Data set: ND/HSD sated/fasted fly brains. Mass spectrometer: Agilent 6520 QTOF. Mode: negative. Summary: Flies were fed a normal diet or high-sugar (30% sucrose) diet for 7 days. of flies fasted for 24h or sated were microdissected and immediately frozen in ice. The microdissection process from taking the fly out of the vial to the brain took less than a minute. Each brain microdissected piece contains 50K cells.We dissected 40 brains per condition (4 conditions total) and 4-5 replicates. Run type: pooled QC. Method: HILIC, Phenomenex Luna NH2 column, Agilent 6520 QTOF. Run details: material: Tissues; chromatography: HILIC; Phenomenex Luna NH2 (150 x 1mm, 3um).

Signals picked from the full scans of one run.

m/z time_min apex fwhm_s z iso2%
571.495 1.73 7.4e3 9 - -
186.113 1.73 6.6e3 8 - -
340.284 1.73 5.5e3 8 - -
323.233 1.73 5.3e3 10 - -
157.122 1.73 5.2e3 58 1 -
415.307 1.73 3.7e3 9 1 -
417.321 1.73 3.3e3 10 1 -
391.256 1.73 2.6e3 4 - -
59.015 1.75 3.0e4 38 - -
413.291 1.75 5.2e3 8 1 -
387.274 1.75 5.1e3 6 1 -
377.220 1.75 4.5e3 6 1 41
332.232 1.75 3.6e3 7 1 -
330.221 1.75 2.5e3 8 - -
842.583 1.77 3.6e4 10 1 -
844.593 1.77 3.3e4 11 1 48
356.280 1.77 1.7e4 9 1 9
473.219 1.77 7.7e3 6 1 -
341.247 1.77 7.1e3 11 - -
830.604 1.77 2.5e3 5 - -
816.572 1.78 4.7e4 8 1 99
840.573 1.78 2.1e4 8 1 -
445.187 1.78 1.9e4 41 1 -
790.555 1.78 1.7e4 9 1 67
814.558 1.78 1.2e4 8 1 -
354.264 1.78 1.2e4 8 1 -
838.560 1.78 3.3e3 7 1 -
788.543 1.80 5.2e3 8 1 -
764.531 1.80 2.5e3 9 1 78
794.553 1.82 4.7e3 28 1 19
820.577 1.83 1.6e4 31 1 22
695.311 1.87 4.4e4 24 - -
740.522 1.87 3.1e4 8 1 -
742.538 1.87 3.0e4 15 1 21
726.543 1.87 2.4e4 13 1 -
714.507 1.87 2.0e4 7 1 -
738.506 1.87 1.7e4 7 1 -
716.523 1.87 1.3e4 14 1 13
712.492 1.87 1.0e4 7 1 -
659.510 1.87 5.0e3 18 - -
736.491 1.87 3.4e3 7 1 -
728.558 1.88 2.2e4 23 - -
157.087 1.92 2.7e3 32 - -
652.604 1.93 2.8e3 26 - -
623.572 1.97 6.9e3 26 - -
651.603 1.98 5.2e3 23 - -
729.562 2.00 9.2e3 24 1 -
687.544 2.00 8.9e3 20 1 -
206.162 2.02 2.6e3 34 - -
563.551 2.07 1.1e4 24 - -
310.242 2.07 3.2e3 6 - -
627.559 2.08 1.3e4 28 1 45
591.582 2.08 8.9e3 23 1 15
535.519 2.08 5.1e3 23 - -
599.527 2.10 1.5e4 29 - -
564.541 2.12 1.4e4 26 1 19
297.262 2.12 3.8e3 37 - -
253.217 2.12 3.4e3 30 - -
600.518 2.13 1.9e4 30 1 47
366.337 2.13 3.6e3 23 - -
697.477 2.13 2.6e3 29 - -
336.327 2.15 3.1e4 24 1 -
283.277 2.15 7.5e3 34 - -
536.509 2.15 5.6e3 26 1 -
711.307 2.15 2.5e3 21 - -
280.265 2.18 6.5e5 27 1 -
282.277 2.18 3.6e4 29 - -
300.270 2.18 2.1e4 29 1 -
296.259 2.18 1.9e4 34 - -
205.159 2.18 1.4e4 34 - -
292.228 2.18 1.4e4 30 - -
294.243 2.18 1.3e4 34 1 -
377.220 2.18 4.1e3 27 - -
699.494 2.18 3.1e3 35 1 -
332.232 2.18 3.1e3 30 - -
290.212 2.18 2.5e3 31 1 -
278.249 2.20 8.2e4 27 1 -
255.239 2.20 4.3e3 22 - -
423.327 2.22 5.9e3 34 1 -
276.233 2.22 4.3e3 37 - -
308.295 2.22 4.0e3 24 1 -
150.933 2.23 6.3e3 33 - -
152.930 2.23 4.6e3 30 - -
310.238 2.23 4.0e3 28 - -
254.248 2.25 1.0e4 27 - -
298.257 2.25 3.4e3 9 - -
293.231 2.27 3.2e3 28 - -
298.259 2.30 2.8e3 13 1 -
339.232 2.38 8.3e3 38 1 -
348.230 2.42 3.2e3 28 1 -
393.216 2.42 3.2e3 35 1 -
341.244 2.42 2.9e3 10 - -
350.243 2.42 2.6e3 17 - -
421.148 2.43 5.6e3 28 1 35
312.254 2.43 4.7e3 38 1 -
314.269 2.43 3.7e3 12 1 -
385.175 2.45 2.8e3 38 - -
186.973 2.47 3.2e3 15 - -
714.506 2.48 2.9e3 12 - -
172.957 2.50 1.4e4 13 - -
